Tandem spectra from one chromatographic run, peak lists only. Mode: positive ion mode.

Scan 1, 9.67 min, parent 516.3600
strong (>30%): 160.0386 178.0492 238.0708
medium (5-30%): 132.0446 134.0596 179.0522 196.0598 239.0711
weak (<5%): 135.0661

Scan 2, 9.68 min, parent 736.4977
strong (>30%): 165.0916 179.0478 308.0907
medium (5-30%): 162.0212 166.0945 180.0527 184.0733 233.0598 309.0965 428.3601 485.3628
weak (<5%): 291.0639

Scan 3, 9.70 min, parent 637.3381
strong (>30%): 337.0226 393.0862 525.1791 581.2403 582.2461
medium (5-30%): 147.1147 177.0539 239.0447 338.0300 394.0901 469.1150 526.1833 552.2734 583.2465
weak (<5%): 537.2540 553.2766

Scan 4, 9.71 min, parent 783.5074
strong (>30%): 184.0730 403.2815
medium (5-30%): 315.1903 355.2612 356.2690 404.2875 405.2895 491.2647 492.2671 507.2571 519.2924 533.2740
weak (<5%): 357.2805 780.5466

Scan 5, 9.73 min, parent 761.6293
strong (>30%): 184.0732 403.2810
medium (5-30%): 185.0751 219.1744 275.1997 307.2274 381.2976 382.3007 404.2851 581.4202

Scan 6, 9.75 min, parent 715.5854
strong (>30%): 335.2553 403.2784
medium (5-30%): 336.2597 404.2847
weak (<5%): 337.2590 339.2897

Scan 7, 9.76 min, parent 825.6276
strong (>30%): 403.2850 445.2922
medium (5-30%): 125.0216 385.2710 386.2820 399.3213 404.2853 446.2952
weak (<5%): 447.2976 519.2967

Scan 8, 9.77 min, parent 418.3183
strong (>30%): 136.0388 152.0343
medium (5-30%): 95.0871 108.0433 109.1013 135.1130 137.0444 149.1299 154.0499 180.0306 185.1319 204.0680 218.0804 236.0920 246.1053 250.1071 260.1330 400.2903

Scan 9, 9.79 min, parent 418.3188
strong (>30%): 136.0389
medium (5-30%): 108.0435 110.0595 134.0238 137.0408 152.0347 154.0504 180.0295 204.0655 218.0799 232.0966 236.0928 246.1136 250.1039 260.1279 264.1224 278.1399 400.2844

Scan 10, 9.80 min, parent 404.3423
strong (>30%): 113.0570 120.0791
medium (5-30%): 91.0545 113.0039 122.1063 131.0503 148.0805 166.0873 167.0856 199.0227 315.8666 321.2799 402.2959

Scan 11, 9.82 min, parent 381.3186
strong (>30%): 95.0488 113.0585 321.2821
medium (5-30%): 95.0833 105.0660 107.0445 109.0659 119.0817 121.0966 127.0786 135.1228 145.1029 173.1325 239.1951 247.2415 285.2569 303.2622 336.3051

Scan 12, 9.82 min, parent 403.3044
strong (>30%): 95.0486 96.0896 113.0599 115.9620 120.0784 125.0180
medium (5-30%): 119.9546 135.9691 170.9998 248.9269 254.9314 321.2762 322.2767 331.9555 376.9427 401.3734

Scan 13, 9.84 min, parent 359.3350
strong (>30%): 95.0848 109.1005
medium (5-30%): 77.0371 81.0693 93.0683 96.0884 97.0991 123.1166 137.1319 281.2821
weak (<5%): 110.1054 124.1219

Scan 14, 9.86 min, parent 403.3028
strong (>30%): 113.0586 125.0198 137.0608
medium (5-30%): 109.0952 114.0634 115.9641 117.9561 119.9611 121.1012 123.1192 131.0839 135.9698 138.0651 139.0763 163.0716 177.0886 321.2742 374.9561

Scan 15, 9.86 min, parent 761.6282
strong (>30%): 184.0732 403.2806
medium (5-30%): 381.2970 404.2839

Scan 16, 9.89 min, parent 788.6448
strong (>30%): 184.0738 250.1809 403.2827 404.2846 405.2868
medium (5-30%): 178.1245 185.0803 206.1516 221.1746 236.1592 266.1664 335.2569 362.3003 409.3241
weak (<5%): 125.0156 192.1386

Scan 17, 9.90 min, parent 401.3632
strong (>30%): 137.0593 177.0909
medium (5-30%): 138.0626 163.0754 191.1066
weak (<5%): 109.0634

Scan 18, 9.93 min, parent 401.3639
strong (>30%): 137.0593 177.0908
medium (5-30%): 138.0630 163.0750 191.1065
weak (<5%): 109.0630 151.0753

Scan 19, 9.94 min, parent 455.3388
strong (>30%): 173.0212
medium (5-30%): 174.0231 331.2111 437.3016
weak (<5%): 165.0912

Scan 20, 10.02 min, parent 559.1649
strong (>30%): 121.0982 140.0724 181.0078 223.0543 225.0450 226.0436 261.0820 285.0061 301.0555 302.0629 339.0560 421.2939 557.3778

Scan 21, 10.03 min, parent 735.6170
strong (>30%): 379.2813
medium (5-30%): 184.0723 380.2863

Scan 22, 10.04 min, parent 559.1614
strong (>30%): 223.0631 225.0435 226.0425 227.0410 285.0092 287.0126 300.0610 301.0576 302.0633 357.0637
medium (5-30%): 224.0668 229.0302 268.9938 281.0499 283.0503 286.0092 299.0584 358.0692

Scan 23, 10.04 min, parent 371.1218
strong (>30%): 268.9788 285.0112 299.0633
medium (5-30%): 149.0445 167.0541 169.0350 225.0459 265.0167 266.9996 269.9814 281.0500 283.0301 286.0094 287.0064 300.0612 303.0208 305.0195
weak (<5%): 267.9997

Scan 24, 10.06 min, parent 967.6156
strong (>30%): 133.0941 228.1023 341.9508 659.3649 661.3629 711.3199 712.3333 782.3870 827.4723 827.5153 828.4852

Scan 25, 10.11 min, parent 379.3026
strong (>30%): 95.0852 106.9397 106.9629 107.0852 109.0673 116.9834 121.1044 123.1153 174.9839 179.1417 180.1494 181.0350 279.2692 297.2818 331.2661 353.2117 371.2495 377.2955

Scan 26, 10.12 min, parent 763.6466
strong (>30%): 379.2811 407.3123
medium (5-30%): 184.0725 380.2855 408.3175

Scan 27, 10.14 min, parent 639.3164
strong (>30%): 480.2543 565.2447
medium (5-30%): 107.0849 283.1169 440.3121 465.2261 466.2344 479.2516 481.2558 503.2333 521.2525 565.1821 566.2485 579.2552 580.2601 581.2700 607.2539 608.2415

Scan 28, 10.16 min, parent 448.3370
strong (>30%): 149.0956 387.2855
medium (5-30%): 95.0869 121.1004 123.1201 131.0840 135.0758 136.0387 144.0836 149.1316 150.0991 153.0492 175.1129 373.1324 388.2902

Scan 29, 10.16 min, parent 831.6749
strong (>30%): 447.3069
medium (5-30%): 407.3128 408.3128 448.3103

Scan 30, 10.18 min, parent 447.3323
strong (>30%): 109.1025 149.0968 387.2855
medium (5-30%): 91.0547 93.0687 107.0833 110.1017 121.1006 123.1145 133.1025 135.1153 149.1324 150.0957 161.1335 165.0896 167.0689 175.1445 388.2891

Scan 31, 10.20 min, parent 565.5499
strong (>30%): 121.1004 135.1167 149.1326 247.2418 265.2531
medium (5-30%): 95.0847 107.0852 109.1001 111.1168 139.1115 153.1275 163.1486 167.1429 177.1639 191.1794 248.2462 266.2570 529.4958

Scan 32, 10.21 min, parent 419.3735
strong (>30%): 137.0591 177.0911
medium (5-30%): 136.0507 138.0651 150.0667 152.0343 161.0617 163.0750 178.0953 191.1066 400.3363 401.3334
weak (<5%): 153.0513 273.2197

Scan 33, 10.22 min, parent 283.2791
strong (>30%): 93.0692 95.0841 97.0644 107.0854 109.1014 121.1008 135.1163 149.1320
medium (5-30%): 79.0551 83.0858 91.0533 97.1008 111.0799 125.0961 139.1094 163.1472 191.1805 247.2412

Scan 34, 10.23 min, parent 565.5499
strong (>30%): 135.1162 149.1317 247.2422 265.2526
medium (5-30%): 95.0849 97.1007 107.0855 109.1002 111.1166 121.1009 139.1114 153.1270 163.1483 167.1435 177.1634 181.1587 191.1791 266.2559

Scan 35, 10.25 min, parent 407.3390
strong (>30%): 136.0396 339.2196
medium (5-30%): 95.0837 105.0693 107.0858 108.0441 109.1013 119.0830 121.1030 135.1150 137.0402 138.0540 147.1156 351.1916 357.2318 362.3049 388.2863 405.2965

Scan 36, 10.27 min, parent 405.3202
strong (>30%): 136.0372 339.2231 360.3254
medium (5-30%): 98.9869 107.0849 121.1017 135.1159 157.0219 161.1319 203.9912 287.2810 388.2856 403.2945

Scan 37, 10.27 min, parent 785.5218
strong (>30%): 184.0734 405.2977 491.2598
medium (5-30%): 185.0756 317.2111 401.3026 403.2783 406.3034 407.3077 492.2618 535.2856
weak (<5%): 536.2855 783.4764

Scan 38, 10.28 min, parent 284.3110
strong (>30%): 93.0724 95.0833 97.1014 102.0896 107.0855 121.0988 135.1178 149.1342
medium (5-30%): 97.0647 100.0759 122.1047 123.1192 177.1663 186.1862 209.1868 239.3024 247.2421 251.9165

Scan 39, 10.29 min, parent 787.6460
strong (>30%): 405.2971
medium (5-30%): 184.0732 406.3020 785.4752
weak (<5%): 407.3112

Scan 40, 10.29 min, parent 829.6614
strong (>30%): 447.3079
medium (5-30%): 405.2964 448.3146 449.3140

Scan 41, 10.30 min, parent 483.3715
strong (>30%): 481.3569
medium (5-30%): 119.0870 154.9709 262.8954 284.2771 339.2220

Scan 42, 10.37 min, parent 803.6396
strong (>30%): 405.2974 406.3014 421.2915
medium (5-30%): 184.0738 278.2472 422.2951 423.3121
weak (<5%): 361.2714 801.4727

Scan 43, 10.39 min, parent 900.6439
strong (>30%): 309.2586 355.2664 357.2775 508.3051 509.3110 864.5780 865.5665
medium (5-30%): 136.0399 245.1561 337.2514 339.2655 356.2680 358.2911 510.3107 526.3184 711.5333 712.5316 866.5764

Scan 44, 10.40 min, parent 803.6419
strong (>30%): 405.2981 421.2929
medium (5-30%): 406.3006 422.2971

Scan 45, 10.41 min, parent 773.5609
strong (>30%): 259.2047 333.2424 335.2578 611.4656 612.4689
medium (5-30%): 147.1166 149.1326 159.1165 161.1316 175.1460 231.2116 241.1932 260.2079 261.2210 334.2444 336.2623 593.4561 613.4740

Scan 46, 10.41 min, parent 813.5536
strong (>30%): 519.2928 535.2899
medium (5-30%): 124.9987 184.0749 197.0614 318.2131 335.2646 337.2626 405.2918 421.2923 433.3326 520.2232 520.2966 521.2994 536.2885 696.4957 811.4969
weak (<5%): 431.3659

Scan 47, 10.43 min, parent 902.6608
strong (>30%): 492.3096 493.3145
medium (5-30%): 201.1659 321.2563 339.2683 355.2640 357.2768 494.3195
weak (<5%): 309.2604 340.2658 405.2966 848.5745

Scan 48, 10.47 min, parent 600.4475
strong (>30%): 165.0907 221.1537
medium (5-30%): 145.1006 147.0792 157.0999 163.1103 181.1224 203.1430 222.1568 234.1639 247.1701 287.2016 299.1999 313.2158 325.2150 340.2375 352.2385 440.2894

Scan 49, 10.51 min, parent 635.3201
strong (>30%): 575.2643 576.2703
medium (5-30%): 447.2242 475.2086 476.2136 487.2138 507.2311 547.2709 577.2739 603.2586 607.2859 608.2864 633.4810
weak (<5%): 473.1886 474.1626 575.1422 579.2504 633.4299

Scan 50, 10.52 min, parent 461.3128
strong (>30%): 165.0914
medium (5-30%): 95.0866 137.0959 166.0935 177.0900 205.1231 401.2674
weak (<5%): 93.0684 191.1082 217.0127 414.3567

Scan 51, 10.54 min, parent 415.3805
strong (>30%): 151.0751 191.1060
medium (5-30%): 152.0759 161.1323 177.0906 192.1117 205.1261 255.2105 273.2209
weak (<5%): 123.0810

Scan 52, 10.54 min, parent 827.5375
strong (>30%): 519.2896 809.4707
medium (5-30%): 185.0449 313.1788 331.1815 332.1950 395.3054 454.3466 455.3435 498.3232 520.2912 531.2576 549.2658 703.4013 729.4146 730.4131 810.4807 811.4743

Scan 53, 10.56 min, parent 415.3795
strong (>30%): 151.0750 191.1065
medium (5-30%): 123.0803 152.0784 177.0907 205.1222

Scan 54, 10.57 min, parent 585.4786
strong (>30%): 109.1001 119.0851 133.1011 135.1173 145.1013 147.1169 157.1003 159.1181 161.1313 171.1161 173.1325 185.1319 187.1485 197.1314 209.1333 221.1567 307.2252 558.0094

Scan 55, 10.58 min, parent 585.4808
strong (>30%): 109.1003 119.0858 121.1007 133.1009 135.1165 145.1007 147.1165 157.1025 159.1176 161.1329 171.1167 173.1322 175.1484 187.1496 215.1773 307.2282 335.2583 567.4376

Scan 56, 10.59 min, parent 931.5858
strong (>30%): 653.3137 654.3167 681.3485
medium (5-30%): 307.2254 313.2761 347.0926 405.1324 519.2921 653.2275 655.3194 682.3421 769.4941 770.5035 771.4999

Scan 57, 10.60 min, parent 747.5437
strong (>30%): 307.2272 357.2788
medium (5-30%): 119.0890 121.1008 133.1001 135.1153 147.1163 149.1331 159.1153 215.1813 243.2099 261.1846 261.2199 308.2311 335.2602 339.2705 358.2829 585.4469

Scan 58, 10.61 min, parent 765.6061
strong (>30%): 355.2634 357.2789
medium (5-30%): 184.0718 247.1700 309.2582 337.2527 339.2661 356.2682 358.2832 373.2740 729.5445
weak (<5%): 215.1798 221.1546 245.1562 261.1855 730.5445

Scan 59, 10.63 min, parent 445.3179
strong (>30%): 165.0916 385.2754
medium (5-30%): 91.0547 109.0631 119.0882 137.1021 145.1063 159.1229 162.0536 184.8877 203.1087 205.1237 304.2805 386.2719 443.3358

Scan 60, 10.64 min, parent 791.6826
strong (>30%): 407.3182 408.3164 789.5548
medium (5-30%): 184.0738 185.0761 229.1486 236.2363 335.2561 337.2770 347.2900 365.1466 366.1302 367.1734 369.1953 373.1815 409.3266 788.5169 788.5519

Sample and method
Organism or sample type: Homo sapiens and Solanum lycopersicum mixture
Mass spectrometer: maXis
Sample: material: mixture of human serum (NIST SRM 1950), human fecal extracts and tomato seedling extract; serum percent: 0; extract: 70/30 methanol/water, SPE Oasis HLB
Title: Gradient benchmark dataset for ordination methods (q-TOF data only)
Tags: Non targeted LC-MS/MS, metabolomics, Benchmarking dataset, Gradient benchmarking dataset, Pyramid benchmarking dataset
